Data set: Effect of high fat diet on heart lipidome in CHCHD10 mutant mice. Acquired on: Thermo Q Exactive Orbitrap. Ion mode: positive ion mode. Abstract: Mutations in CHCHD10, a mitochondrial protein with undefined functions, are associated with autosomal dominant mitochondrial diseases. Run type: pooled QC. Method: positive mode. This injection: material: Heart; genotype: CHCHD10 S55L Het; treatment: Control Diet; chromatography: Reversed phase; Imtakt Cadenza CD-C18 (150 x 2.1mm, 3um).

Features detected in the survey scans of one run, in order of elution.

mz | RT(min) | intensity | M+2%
372.065 | 0.09 | 6.9e6 | 97
613.472 | 0.09 | 5.3e6 | 10
568.414 | 0.09 | 5.0e6 | 8
376.059 | 0.09 | 2.4e6 | -
430.367 | 0.09 | 2.4e6 | 6
599.456 | 0.09 | 1.4e6 | 11
450.320 | 0.09 | 1.4e6 | -
554.399 | 0.09 | 1.3e6 | 10
416.373 | 0.09 | 1.1e6 | -
478.352 | 0.09 | 8.9e5 | -
281.269 | 0.09 | 7.1e5 | -
324.216 | 0.09 | 6.9e5 | -
436.341 | 0.09 | 6.6e5 | -
330.299 | 0.09 | 5.6e5 | -
480.368 | 0.09 | 5.6e5 | -
358.331 | 0.09 | 5.6e5 | -
464.373 | 0.09 | 5.1e5 | -
506.383 | 0.09 | 5.1e5 | -
496.378 | 0.09 | 4.7e5 | -
466.316 | 0.09 | 4.7e5 | -
339.227 | 0.09 | 4.6e5 | -
341.242 | 0.09 | 4.4e5 | -
348.264 | 0.09 | 4.1e5 | -
448.363 | 0.09 | 3.8e5 | -
327.007 | 0.11 | 5.5e6 | 97
331.001 | 0.11 | 1.7e6 | -
251.000 | 0.11 | 3.9e5 | -
328.914 | 0.23 | 8.3e6 | 9
287.888 | 0.23 | 1.8e6 | 7
305.899 | 0.23 | 1.1e6 | 8
326.919 | 0.23 | 1.0e6 | -
347.945 | 0.23 | 1.0e6 | 9
342.967 | 0.23 | 7.9e5 | 16
327.918 | 0.23 | 7.4e5 | -
505.748 | 0.23 | 6.1e5 | 42
420.895 | 0.23 | 5.6e5 | 27
360.990 | 0.23 | 4.8e5 | 9
359.818 | 0.24 | 6.4e5 | -
400.844 | 0.24 | 3.9e5 | 25
630.070 | 1.80 | 3.9e5 | 31
608.088 | 1.82 | 8.0e5 | -
588.109 | 1.83 | 5.9e6 | 5
786.163 | 1.83 | 1.3e6 | -
667.082 | 1.83 | 7.5e5 | -
343.233 | 1.85 | 2.1e6 | -
487.115 | 1.85 | 1.8e6 | 69
301.152 | 1.85 | 1.6e6 | -
399.144 | 1.85 | 1.4e6 | -
369.249 | 1.85 | 1.3e6 | -
276.191 | 1.85 | 1.3e6 | -
305.046 | 1.85 | 1.3e6 | -
807.434 | 1.85 | 1.1e6 | -
340.222 | 1.85 | 4.7e5 | -
664.115 | 1.85 | 4.4e5 | -
349.054 | 1.88 | 4.4e6 | -
308.090 | 1.88 | 3.9e6 | -
369.212 | 1.88 | 1.1e6 | -
338.030 | 1.88 | 6.2e5 | -
364.064 | 1.88 | 5.2e5 | -
280.091 | 1.90 | 7.1e6 | -
265.111 | 1.90 | 2.3e6 | -
370.051 | 1.90 | 1.9e6 | -
284.136 | 1.90 | 1.7e6 | -
371.036 | 1.90 | 1.6e6 | -
262.128 | 1.90 | 1.5e6 | -
268.162 | 1.90 | 6.8e5 | -
610.091 | 1.90 | 6.0e5 | -
392.033 | 1.90 | 5.4e5 | -
393.017 | 1.90 | 4.5e5 | -
386.025 | 1.92 | 2.0e6 | -
265.212 | 1.92 | 1.3e6 | -
274.872 | 1.92 | 1.3e6 | -
408.007 | 1.92 | 1.1e6 | -
368.028 | 1.92 | 1.0e6 | -
408.991 | 1.92 | 9.1e5 | -
423.981 | 1.92 | 8.1e5 | -
258.899 | 1.92 | 7.9e5 | -
405.984 | 1.92 | 7.4e5 | -
286.104 | 1.92 | 7.0e5 | -
424.965 | 1.92 | 6.2e5 | -
332.163 | 1.92 | 5.8e5 | -
626.064 | 1.92 | 5.5e5 | -
390.010 | 1.92 | 4.6e5 | -
332.253 | 1.95 | 2.2e6 | -
330.072 | 1.95 | 1.7e6 | -
365.227 | 1.95 | 1.1e6 | -
323.217 | 1.95 | 1.0e6 | -
337.908 | 1.95 | 9.6e5 | -
443.062 | 1.95 | 8.5e5 | -
307.222 | 1.95 | 8.3e5 | -
259.892 | 1.95 | 7.9e5 | -
384.002 | 1.95 | 7.8e5 | -
275.865 | 1.95 | 7.8e5 | -
397.059 | 1.95 | 7.1e5 | -
459.035 | 1.95 | 6.4e5 | -
323.083 | 1.95 | 6.4e5 | -
390.259 | 1.95 | 5.6e5 | -
428.917 | 1.95 | 4.9e5 | -
306.188 | 1.95 | 4.2e5 | -
315.163 | 1.95 | 4.1e5 | -
